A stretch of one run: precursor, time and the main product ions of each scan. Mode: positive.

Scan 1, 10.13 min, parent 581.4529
107.0589 | 18%; 133.0778 | 6%; 147.0947 | 6%; 159.0958 | 6%; 267.1960 | 7%; 325.2034 | 100%; 326.2069 | 23%; 578.4460 | 8%; 579.4374 | 43%; 581.4518 | 55%

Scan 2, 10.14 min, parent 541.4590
119.0610 | 28%; 147.0948 | 64%; 159.0955 | 75%; 165.0695 | 31%; 169.0799 | 34%; 171.0966 | 37%; 225.1465 | 31%; 227.1641 | 28%; 267.1970 | 100%; 285.2072 | 46%

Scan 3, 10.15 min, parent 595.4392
281.1740 | 3%; 309.2076 | 6%; 310.2145 | 5%; 339.1845 | 4%; 341.1995 | 6%; 343.2178 | 4%; 592.4481 | 2%; 592.6740 | 3%; 593.4478 | 16%; 595.4419 | 100%

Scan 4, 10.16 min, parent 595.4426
191.1257 | 3%; 309.2079 | 5%; 310.2159 | 3%; 325.2055 | 3%; 339.1839 | 5%; 341.2009 | 11%; 343.2136 | 5%; 592.6748 | 4%; 593.4523 | 43%; 595.4426 | 100%

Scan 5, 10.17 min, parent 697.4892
108.0212 | 4%; 248.1852 | 6%; 330.2692 | 7%; 381.2329 | 18%; 637.4822 | 13%; 638.4865 | 8%; 639.4870 | 3%; 694.5127 | 4%; 695.5114 | 6%; 697.4828 | 100%

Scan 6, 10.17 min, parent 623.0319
393.9632 | 12%; 413.9700 | 10%; 455.9830 | 16%; 475.9893 | 18%; 477.9861 | 35%; 540.0041 | 85%; 541.0049 | 10%; 558.0140 | 25%; 621.4813 | 20%; 623.0316 | 100%

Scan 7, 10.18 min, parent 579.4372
107.0585 | 1%; 147.0948 | 1%; 267.1967 | 1%; 323.1877 | 2%; 324.1905 | 1%; 325.2031 | 6%; 326.2072 | 2%; 576.4965 | 1%; 577.4355 | 1%; 579.4373 | 100%

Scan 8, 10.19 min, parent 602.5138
147.0942 | 18%; 159.0967 | 11%; 285.2110 | 11%; 343.2151 | 20%; 345.2312 | 22%; 499.3712 | 100%; 500.3761 | 42%; 541.3838 | 16%; 599.4664 | 90%; 600.4653 | 58%

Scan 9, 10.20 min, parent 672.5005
352.2516 | 16%; 353.2524 | 7%; 355.2134 | 5%; 416.2531 | 100%; 417.2558 | 29%; 418.2536 | 7%; 611.4616 | 5%; 669.4991 | 8%; 670.5790 | 5%; 672.4933 | 15%

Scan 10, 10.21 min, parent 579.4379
107.0588 | 2%; 323.1891 | 6%; 325.2039 | 28%; 326.2080 | 5%; 327.2179 | 3%; 577.4318 | 4%; 579.4375 | 100%

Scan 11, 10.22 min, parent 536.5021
250.2380 | 7%; 256.2482 | 5%; 262.2392 | 100%; 263.2424 | 23%; 280.2511 | 16%

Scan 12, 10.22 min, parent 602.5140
133.0782 | 11%; 197.1128 | 7%; 343.2175 | 18%; 345.2317 | 23%; 499.3723 | 57%; 500.3759 | 32%; 539.4405 | 7%; 599.4631 | 100%; 600.4664 | 46%; 600.5296 | 9%

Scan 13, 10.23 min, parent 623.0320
393.9622 | 14%; 413.9702 | 13%; 455.9829 | 14%; 475.9884 | 16%; 477.9852 | 40%; 540.0046 | 77%; 558.0157 | 24%; 558.4844 | 48%; 621.4476 | 27%; 623.0318 | 100%

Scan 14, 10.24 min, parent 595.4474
308.2010 | 4%; 309.2074 | 77%; 310.2127 | 25%; 341.1982 | 11%; 342.2018 | 4%; 499.3718 | 11%; 579.4398 | 9%; 592.6728 | 7%; 593.4496 | 6%; 595.4471 | 100%

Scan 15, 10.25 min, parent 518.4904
250.2381 | 9%; 262.2393 | 100%; 263.2434 | 19%; 280.2521 | 17%; 515.3502 | 4%

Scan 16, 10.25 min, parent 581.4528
321.1714 | 2%; 322.1761 | 2%; 323.1882 | 6%; 324.1953 | 2%; 325.2029 | 10%; 326.2031 | 2%; 327.2184 | 7%; 578.4237 | 3%; 579.4368 | 40%; 581.4523 | 100%

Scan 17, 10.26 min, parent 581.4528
145.0787 | 2%; 301.2027 | 4%; 321.1723 | 3%; 323.1875 | 9%; 325.2035 | 10%; 326.2078 | 3%; 327.2211 | 10%; 578.4233 | 8%; 579.4376 | 40%; 581.4531 | 100%

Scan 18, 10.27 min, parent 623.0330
393.9633 | 17%; 413.9723 | 9%; 415.9666 | 13%; 455.9830 | 17%; 475.9902 | 19%; 477.9848 | 32%; 540.0039 | 85%; 558.0159 | 28%; 621.4518 | 15%; 623.0320 | 100%

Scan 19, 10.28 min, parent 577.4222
121.0769 | 7%; 147.0948 | 7%; 173.1134 | 7%; 196.0752 | 13%; 301.2052 | 19%; 321.1722 | 17%; 323.1878 | 26%; 325.2032 | 18%; 575.4613 | 14%; 577.4220 | 100%

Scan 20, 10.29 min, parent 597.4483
213.1081 | 8%; 309.2067 | 12%; 310.2138 | 10%; 341.2005 | 20%; 342.2030 | 8%; 579.4366 | 61%; 580.4412 | 26%; 581.4443 | 8%; 595.4417 | 29%; 597.4492 | 100%

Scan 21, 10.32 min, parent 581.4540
159.0964 | 2%; 163.0903 | 1%; 301.2066 | 2%; 323.1884 | 4%; 325.2025 | 6%; 326.2070 | 2%; 327.2194 | 7%; 578.4335 | 1%; 579.4373 | 23%; 581.4533 | 100%

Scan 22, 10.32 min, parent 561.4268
145.0777 | 9%; 147.0941 | 11%; 159.0952 | 9%; 187.1289 | 7%; 227.1629 | 9%; 267.1974 | 11%; 285.2104 | 13%; 559.4708 | 7%; 559.5165 | 17%; 561.4262 | 100%

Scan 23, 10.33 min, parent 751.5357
361.2639 | 37%; 362.2679 | 9%; 392.2847 | 9%; 497.3057 | 8%; 580.4445 | 10%; 581.4526 | 100%; 582.4572 | 48%; 583.4587 | 7%; 749.5502 | 12%; 751.5369 | 78%

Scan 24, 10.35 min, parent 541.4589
147.0952 | 32%; 159.0956 | 56%; 161.1098 | 29%; 169.0809 | 31%; 171.0958 | 29%; 211.1307 | 53%; 225.1484 | 33%; 227.1626 | 38%; 267.1973 | 100%; 285.2101 | 70%

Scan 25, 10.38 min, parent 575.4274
133.0785 | 3%; 191.0112 | 3%; 351.1695 | 4%; 463.3008 | 18%; 464.3052 | 6%; 572.4313 | 3%; 572.5090 | 3%; 573.3930 | 5%; 573.4462 | 12%; 575.4271 | 100%

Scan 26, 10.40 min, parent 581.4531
323.1888 | 11%; 325.2031 | 15%; 326.2131 | 5%; 327.2204 | 9%; 329.2354 | 5%; 578.4247 | 4%; 579.4387 | 81%; 581.4526 | 100%

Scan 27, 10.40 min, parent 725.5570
337.2591 | 2%; 469.3095 | 31%; 470.3181 | 12%; 471.3144 | 3%; 593.5155 | 3%; 666.5374 | 2%; 685.4344 | 3%; 722.5486 | 3%; 723.5507 | 2%; 725.5577 | 100%

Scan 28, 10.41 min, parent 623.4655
393.9637 | 4%; 413.9732 | 4%; 475.9893 | 4%; 477.9862 | 7%; 540.0046 | 22%; 558.0131 | 7%; 563.4412 | 15%; 564.4465 | 7%; 621.4869 | 4%; 623.4647 | 100%

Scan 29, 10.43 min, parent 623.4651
147.0935 | 2%; 367.2138 | 2%; 455.9839 | 2%; 475.9893 | 2%; 477.9843 | 4%; 540.0035 | 9%; 558.0145 | 3%; 563.4431 | 13%; 564.4453 | 6%; 623.4648 | 100%

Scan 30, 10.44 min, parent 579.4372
147.0952 | 3%; 267.1989 | 3%; 321.1725 | 5%; 322.1762 | 3%; 323.1864 | 11%; 325.2050 | 23%; 327.2119 | 4%; 576.4250 | 4%; 577.4226 | 54%; 579.4367 | 100%

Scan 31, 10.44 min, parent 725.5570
337.2613 | 2%; 469.3112 | 34%; 470.3136 | 11%; 471.3160 | 2%; 593.5160 | 2%; 666.5436 | 4%; 722.5619 | 3%; 723.5070 | 3%; 723.5564 | 3%; 725.5569 | 100%

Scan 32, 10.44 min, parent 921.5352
583.2122 | 11%; 625.2220 | 36%; 626.2229 | 16%; 627.2192 | 16%; 642.2233 | 17%; 643.2333 | 100%; 644.2346 | 40%; 645.2311 | 38%; 646.2338 | 9%; 921.5361 | 35%

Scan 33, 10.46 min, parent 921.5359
583.2064 | 10%; 625.2223 | 39%; 626.2244 | 13%; 627.2211 | 14%; 642.2274 | 20%; 643.2325 | 100%; 644.2339 | 38%; 645.2318 | 35%; 646.2371 | 11%; 921.5372 | 30%

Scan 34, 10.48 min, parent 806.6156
184.0543 | 1%; 496.3197 | 1%; 803.6019 | 1%; 806.6153 | 100%

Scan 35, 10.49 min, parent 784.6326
259.2278 | 16%; 276.2559 | 100%; 277.2584 | 24%; 294.2673 | 11%; 328.3109 | 18%; 424.3712 | 14%; 586.5554 | 32%; 587.5576 | 15%; 588.5701 | 12%; 604.5646 | 20%

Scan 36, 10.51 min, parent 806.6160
184.0541 | 1%; 803.6124 | 2%; 804.5937 | 1%; 806.6161 | 100%

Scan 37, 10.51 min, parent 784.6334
259.2283 | 13%; 276.2553 | 100%; 277.2581 | 19%; 294.2679 | 12%; 328.3108 | 19%; 424.3728 | 11%; 586.5537 | 30%; 587.5571 | 15%; 604.5618 | 15%; 766.6227 | 15%

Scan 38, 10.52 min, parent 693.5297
197.1189 | 1%; 307.1728 | 1%; 317.2380 | 1%; 335.2462 | 1%; 411.2665 | 4%; 434.2847 | 1%; 690.5281 | 2%; 690.5659 | 3%; 691.4853 | 2%; 693.5292 | 100%

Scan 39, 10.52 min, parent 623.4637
367.2179 | 19%; 393.9637 | 15%; 455.9830 | 18%; 475.9886 | 19%; 477.9866 | 30%; 540.0051 | 100%; 558.0126 | 34%; 563.4398 | 15%; 620.5332 | 15%; 623.4647 | 100%

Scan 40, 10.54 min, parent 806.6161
239.0957 | 1%; 351.1929 | 1%; 496.3150 | 1%; 737.5746 | 1%; 738.5831 | 1%; 739.5677 | 1%; 803.6132 | 5%; 804.5664 | 2%; 804.6218 | 2%; 806.6166 | 100%

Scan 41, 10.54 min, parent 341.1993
95.0562 | 6%; 105.0413 | 5%; 123.0548 | 6%; 175.1318 | 6%; 209.0635 | 10%; 211.0749 | 8%; 263.0556 | 5%; 339.1496 | 6%; 339.1808 | 21%; 341.2004 | 100%

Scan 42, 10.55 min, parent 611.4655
325.2040 | 3%; 327.2188 | 2%; 355.2168 | 21%; 356.2199 | 6%; 357.2392 | 2%; 608.4690 | 3%; 608.6706 | 6%; 609.4819 | 25%; 609.6781 | 3%; 611.4636 | 100%

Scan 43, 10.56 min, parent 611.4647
173.1129 | 2%; 325.2029 | 2%; 355.2155 | 21%; 356.2200 | 5%; 357.2285 | 2%; 608.4697 | 2%; 608.6717 | 4%; 609.4850 | 22%; 609.6721 | 2%; 611.4645 | 100%

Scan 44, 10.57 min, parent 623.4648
393.9674 | 5%; 455.9814 | 4%; 475.9901 | 5%; 477.9861 | 9%; 540.0043 | 21%; 541.0099 | 4%; 558.0172 | 5%; 565.4545 | 5%; 621.4423 | 5%; 623.4646 | 100%

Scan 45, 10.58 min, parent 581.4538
121.0749 | 4%; 282.2654 | 5%; 323.1869 | 6%; 325.2047 | 13%; 326.2084 | 5%; 327.2160 | 4%; 578.4875 | 4%; 579.3573 | 5%; 579.4363 | 22%; 581.4525 | 100%

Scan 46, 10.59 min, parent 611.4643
325.2031 | 6%; 352.3902 | 2%; 355.2148 | 24%; 356.2187 | 7%; 357.2319 | 3%; 608.4754 | 3%; 608.6722 | 7%; 609.4847 | 28%; 609.6705 | 4%; 611.4648 | 100%

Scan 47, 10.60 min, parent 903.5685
537.2469 | 19%; 538.2551 | 31%; 539.2589 | 12%; 565.2415 | 29%; 607.2564 | 20%; 625.2661 | 100%; 626.2701 | 35%; 885.5587 | 29%; 886.5618 | 14%; 903.5688 | 97%

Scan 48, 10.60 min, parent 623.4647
393.9645 | 4%; 455.9831 | 4%; 475.9926 | 7%; 477.9839 | 6%; 540.0035 | 20%; 558.0164 | 8%; 565.4561 | 4%; 620.5331 | 4%; 621.4517 | 7%; 623.4648 | 100%

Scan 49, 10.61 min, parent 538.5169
109.0741 | 7%; 209.0594 | 7%; 252.2571 | 9%; 264.2552 | 100%; 265.2561 | 22%; 282.2658 | 32%; 300.3157 | 6%; 309.2079 | 7%; 536.4227 | 7%; 536.6135 | 30%

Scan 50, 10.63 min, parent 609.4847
107.0579 | 11%; 159.0952 | 7%; 173.1128 | 6%; 211.1305 | 7%; 267.1991 | 14%; 325.2044 | 100%; 326.2053 | 22%; 538.4307 | 9%; 607.4703 | 57%; 609.4826 | 78%

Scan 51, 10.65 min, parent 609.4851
107.0584 | 16%; 133.0779 | 4%; 147.0951 | 5%; 159.0956 | 6%; 173.1127 | 6%; 325.2039 | 100%; 326.2081 | 24%; 538.4295 | 9%; 607.4703 | 18%; 609.4854 | 62%

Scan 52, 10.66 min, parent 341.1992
86.0678 | 6%; 123.0539 | 6%; 147.0965 | 7%; 149.0739 | 6%; 175.0951 | 7%; 281.0914 | 7%; 281.1241 | 6%; 339.1814 | 7%; 341.1983 | 100%

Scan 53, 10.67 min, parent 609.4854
107.0586 | 13%; 147.0944 | 6%; 173.1104 | 6%; 267.1975 | 8%; 325.2031 | 100%; 326.2068 | 30%; 357.2321 | 6%; 538.4309 | 15%; 607.4695 | 51%; 609.4852 | 62%

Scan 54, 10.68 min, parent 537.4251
123.0576 | 3%; 264.2545 | 12%; 279.1778 | 8%; 282.2661 | 6%; 283.2648 | 3%; 309.2073 | 5%; 311.2822 | 3%; 535.3220 | 3%; 535.4243 | 9%; 537.4246 | 100%

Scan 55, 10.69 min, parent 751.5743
121.0757 | 1%; 307.2888 | 2%; 347.2122 | 2%; 361.2672 | 7%; 362.2718 | 3%; 392.2812 | 2%; 469.3188 | 2%; 748.5819 | 1%; 749.5745 | 3%; 751.5723 | 100%

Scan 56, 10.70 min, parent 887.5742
531.2369 | 12%; 549.2464 | 10%; 559.2317 | 13%; 591.2599 | 100%; 592.2638 | 45%; 608.2628 | 16%; 609.2701 | 55%; 610.2711 | 20%; 869.5614 | 11%; 887.5714 | 27%

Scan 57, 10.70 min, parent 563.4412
121.0775 | 4%; 135.0925 | 3%; 149.1098 | 2%; 182.0611 | 3%; 282.2641 | 2%; 560.4732 | 3%; 560.5161 | 4%; 561.3920 | 3%; 561.4768 | 3%; 563.4422 | 100%

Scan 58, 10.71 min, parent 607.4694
296.3174 | 1%; 323.1898 | 2%; 325.2035 | 6%; 326.2119 | 1%; 349.2043 | 1%; 353.1974 | 2%; 537.4233 | 2%; 605.4200 | 1%; 605.4820 | 3%; 607.4683 | 100%

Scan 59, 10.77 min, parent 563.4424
136.9973 | 9%; 182.0593 | 65%; 183.0634 | 5%; 309.2075 | 16%; 560.3868 | 6%; 560.5162 | 12%; 561.3683 | 8%; 561.4417 | 11%; 561.5187 | 5%; 563.4419 | 100%

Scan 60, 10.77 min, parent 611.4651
325.2039 | 2%; 355.2161 | 29%; 356.2202 | 8%; 608.4694 | 1%; 608.6696 | 4%; 609.4842 | 9%; 609.6704 | 1%; 611.4655 | 100%

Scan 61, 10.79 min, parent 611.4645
325.2035 | 2%; 355.2159 | 31%; 356.2199 | 8%; 357.2279 | 2%; 608.4633 | 2%; 608.6714 | 3%; 609.4844 | 10%; 609.6788 | 1%; 611.4647 | 100%

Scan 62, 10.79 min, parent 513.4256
256.2514 | 14%; 257.2539 | 3%; 283.2567 | 8%; 284.2545 | 3%; 356.3789 | 5%; 510.5910 | 2%; 511.2535 | 3%; 511.3819 | 2%; 513.4263 | 100%

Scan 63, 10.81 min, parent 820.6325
390.3275 | 1%; 636.5425 | 1%; 640.5690 | 1%; 759.5262 | 1%; 760.5457 | 1%; 817.6395 | 1%; 818.6027 | 2%; 820.6320 | 100%

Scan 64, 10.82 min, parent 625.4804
84.9992 | 12%; 99.0164 | 9%; 297.1939 | 12%; 477.9877 | 8%; 540.0029 | 12%; 607.4664 | 14%; 622.0305 | 100%; 623.0332 | 26%; 623.5176 | 11%; 625.4811 | 58%

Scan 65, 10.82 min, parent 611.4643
327.2170 | 8%; 355.2155 | 31%; 356.2212 | 10%; 357.2198 | 10%; 359.2192 | 6%; 608.4715 | 14%; 608.6707 | 16%; 609.4877 | 43%; 609.6807 | 8%; 611.4650 | 100%

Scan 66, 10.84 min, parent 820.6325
184.0509 | 1%; 613.5518 | 1%; 635.5367 | 1%; 759.5323 | 3%; 760.5382 | 3%; 802.6176 | 1%; 817.6203 | 2%; 818.5972 | 2%; 818.7051 | 1%; 820.6318 | 100%

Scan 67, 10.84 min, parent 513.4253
237.0995 | 1%; 256.2486 | 10%; 257.2546 | 1%; 281.1251 | 2%; 283.2504 | 3%; 349.1982 | 1%; 356.3831 | 6%; 357.3845 | 3%; 510.2670 | 1%; 513.4250 | 100%

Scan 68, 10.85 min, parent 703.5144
255.1980 | 1%; 311.2644 | 1%; 409.3786 | 1%; 462.2812 | 1%; 479.2578 | 3%; 591.3859 | 14%; 592.3910 | 6%; 700.5508 | 1%; 701.5601 | 2%; 703.5146 | 100%

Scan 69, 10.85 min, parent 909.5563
537.2230 | 26%; 538.2275 | 12%; 555.2342 | 22%; 581.2163 | 15%; 587.2599 | 12%; 613.2451 | 21%; 631.2529 | 100%; 632.2554 | 41%; 633.2577 | 9%; 909.5546 | 83%

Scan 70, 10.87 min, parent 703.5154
147.0925 | 2%; 255.1979 | 1%; 311.2618 | 2%; 479.2598 | 2%; 591.3873 | 15%; 592.3896 | 5%; 593.3951 | 2%; 644.5577 | 1%; 701.5438 | 4%; 703.5137 | 100%

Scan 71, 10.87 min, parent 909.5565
537.2222 | 23%; 538.2260 | 9%; 555.2369 | 21%; 581.2181 | 15%; 587.2609 | 13%; 613.2396 | 18%; 614.2473 | 8%; 631.2545 | 100%; 632.2560 | 42%; 909.5568 | 92%

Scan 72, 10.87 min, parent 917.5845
551.2644 | 100%; 552.2672 | 59%; 553.2729 | 16%; 607.2560 | 6%; 639.2817 | 49%; 640.2836 | 20%; 641.2725 | 7%; 830.5804 | 13%; 915.6786 | 7%; 917.5806 | 51%

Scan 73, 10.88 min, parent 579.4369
163.0898 | 2%; 196.0757 | 12%; 211.1277 | 2%; 212.0721 | 2%; 282.2601 | 2%; 312.2758 | 2%; 323.1895 | 5%; 325.2039 | 3%; 577.3255 | 2%; 579.4376 | 100%

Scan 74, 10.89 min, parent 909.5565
537.2223 | 29%; 538.2283 | 10%; 555.2372 | 28%; 556.2363 | 10%; 581.2155 | 13%; 587.2623 | 14%; 613.2432 | 23%; 631.2523 | 100%; 632.2549 | 42%; 909.5558 | 86%

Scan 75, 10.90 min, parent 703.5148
147.0947 | 2%; 149.1101 | 3%; 409.3726 | 3%; 416.2536 | 3%; 479.2610 | 4%; 591.3883 | 11%; 592.3907 | 5%; 593.3900 | 2%; 701.5657 | 6%; 703.5134 | 100%

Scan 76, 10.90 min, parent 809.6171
158.9443 | 2%; 527.3571 | 2%; 555.2250 | 3%; 583.2532 | 4%; 741.5844 | 2%; 806.5920 | 4%; 807.5406 | 2%; 807.6438 | 2%; 807.6838 | 2%; 809.6163 | 100%

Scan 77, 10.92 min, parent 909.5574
537.2240 | 33%; 538.2298 | 9%; 555.2350 | 20%; 556.2358 | 8%; 581.2185 | 17%; 587.2621 | 17%; 613.2420 | 19%; 631.2548 | 100%; 632.2574 | 41%; 909.5574 | 78%

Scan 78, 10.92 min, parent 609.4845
296.3197 | 6%; 325.2086 | 7%; 352.3865 | 6%; 355.2137 | 5%; 357.2148 | 11%; 551.4451 | 8%; 606.4692 | 6%; 607.3896 | 4%; 607.4662 | 11%; 609.4843 | 100%

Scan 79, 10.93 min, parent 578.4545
196.0759 | 100%; 197.0804 | 10%; 578.4526 | 71%

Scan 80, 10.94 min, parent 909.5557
537.2231 | 31%; 538.2282 | 9%; 555.2340 | 23%; 581.2164 | 15%; 587.2584 | 17%; 613.2430 | 20%; 631.2535 | 100%; 632.2590 | 42%; 633.2638 | 8%; 909.5557 | 79%

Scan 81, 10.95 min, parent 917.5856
552.2719 | 10%; 565.2426 | 12%; 579.2600 | 34%; 580.2664 | 16%; 607.2552 | 24%; 639.2839 | 68%; 640.2838 | 26%; 885.5590 | 44%; 886.5598 | 32%; 917.5851 | 100%

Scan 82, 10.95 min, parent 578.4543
196.0760 | 100%; 197.0808 | 10%; 325.2047 | 5%; 575.4133 | 5%; 576.4692 | 5%; 578.4551 | 56%

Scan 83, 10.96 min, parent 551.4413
121.0767 | 3%; 137.1123 | 2%; 145.0795 | 4%; 149.1088 | 3%; 197.1140 | 2%; 264.2539 | 3%; 296.3176 | 6%; 300.3119 | 2%; 309.2094 | 3%; 551.4412 | 100%

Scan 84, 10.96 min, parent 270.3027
102.1020 | 2%; 114.1000 | 3%; 185.1070 | 3%; 186.2022 | 32%; 187.2048 | 4%; 204.0419 | 3%; 226.2377 | 9%; 227.2419 | 5%; 254.2365 | 4%; 270.3024 | 100%

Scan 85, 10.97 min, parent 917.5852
552.2709 | 14%; 565.2438 | 15%; 579.2597 | 44%; 580.2637 | 21%; 607.2552 | 32%; 639.2824 | 73%; 640.2851 | 31%; 885.5582 | 45%; 886.5615 | 30%; 917.5850 | 100%

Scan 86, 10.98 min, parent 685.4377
682.5905 | 1%; 685.4376 | 100%

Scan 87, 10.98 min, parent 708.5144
439.1988 | 11%; 495.2619 | 74%; 496.2679 | 24%; 551.3264 | 100%; 552.3309 | 36%; 607.3903 | 95%; 608.3931 | 46%; 663.4550 | 78%; 664.4581 | 35%; 665.4640 | 10%

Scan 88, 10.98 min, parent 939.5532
555.1859 | 14%; 601.2289 | 100%; 602.2336 | 51%; 603.2296 | 23%; 604.2352 | 9%; 629.2252 | 23%; 630.2262 | 13%; 660.2445 | 16%; 661.2482 | 13%; 939.5550 | 11%

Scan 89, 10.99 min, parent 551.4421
111.0898 | 27%; 135.0947 | 61%; 181.0645 | 26%; 223.0472 | 54%; 287.1260 | 26%; 296.3199 | 100%; 315.1494 | 25%; 534.5998 | 34%; 549.3334 | 33%; 549.4524 | 30%

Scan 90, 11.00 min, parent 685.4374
685.4374 | 100%

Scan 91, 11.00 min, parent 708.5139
439.1983 | 15%; 495.2631 | 82%; 496.2659 | 28%; 551.3266 | 100%; 552.3301 | 35%; 607.3911 | 97%; 608.3938 | 41%; 663.4547 | 77%; 664.4576 | 39%; 665.4620 | 9%

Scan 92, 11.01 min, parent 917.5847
552.2697 | 16%; 565.2443 | 16%; 579.2584 | 41%; 580.2634 | 22%; 607.2550 | 23%; 639.2819 | 85%; 640.2851 | 38%; 885.5563 | 37%; 886.5606 | 23%; 917.5838 | 100%

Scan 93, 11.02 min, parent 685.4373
685.4370 | 100%

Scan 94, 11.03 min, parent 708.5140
439.1983 | 13%; 495.2623 | 89%; 496.2655 | 28%; 551.3270 | 100%; 552.3303 | 37%; 607.3904 | 96%; 608.3941 | 42%; 609.3967 | 9%; 663.4539 | 72%; 664.4576 | 36%

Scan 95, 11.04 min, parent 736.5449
74.0652 | 100%; 221.1028 | 5%; 315.1840 | 7%; 428.3698 | 4%; 495.2681 | 6%; 608.3957 | 5%; 669.5527 | 8%; 734.5346 | 6%; 734.5839 | 5%; 736.5472 | 11%

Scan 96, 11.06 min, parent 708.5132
439.1968 | 15%; 495.2628 | 88%; 496.2639 | 27%; 551.3268 | 100%; 552.3301 | 41%; 607.3893 | 97%; 608.3941 | 41%; 663.4537 | 78%; 664.4585 | 36%; 665.4615 | 10%

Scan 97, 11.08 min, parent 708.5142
439.1970 | 12%; 495.2617 | 78%; 496.2653 | 26%; 551.3257 | 100%; 552.3298 | 34%; 607.3916 | 89%; 608.3936 | 30%; 639.4953 | 11%; 663.4547 | 85%; 664.4578 | 31%

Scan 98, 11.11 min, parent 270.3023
102.1006 | 6%; 143.1392 | 2%; 159.0929 | 2%; 184.1895 | 2%; 186.2026 | 44%; 187.2045 | 5%; 226.2368 | 14%; 270.3020 | 100%

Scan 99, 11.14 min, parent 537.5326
281.2820 | 13%; 282.2668 | 100%; 283.2710 | 22%; 299.2934 | 17%; 300.2976 | 5%

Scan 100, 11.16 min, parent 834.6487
831.6160 | 1%; 834.6483 | 100%

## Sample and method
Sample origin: Sarcophyton trocheliophorum
MS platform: maXis
Preparation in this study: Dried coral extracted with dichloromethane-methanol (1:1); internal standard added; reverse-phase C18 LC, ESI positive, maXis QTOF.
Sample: material: soft coral tissue, dried; latitude and longitude as deposited: 7.08 N, 134.26 E; extract: dichloromethane-methanol (1:1); method: C18 reverse phase, ESI positive, maXis
Study: Sarcophyton coral samples from Palau
MassIVE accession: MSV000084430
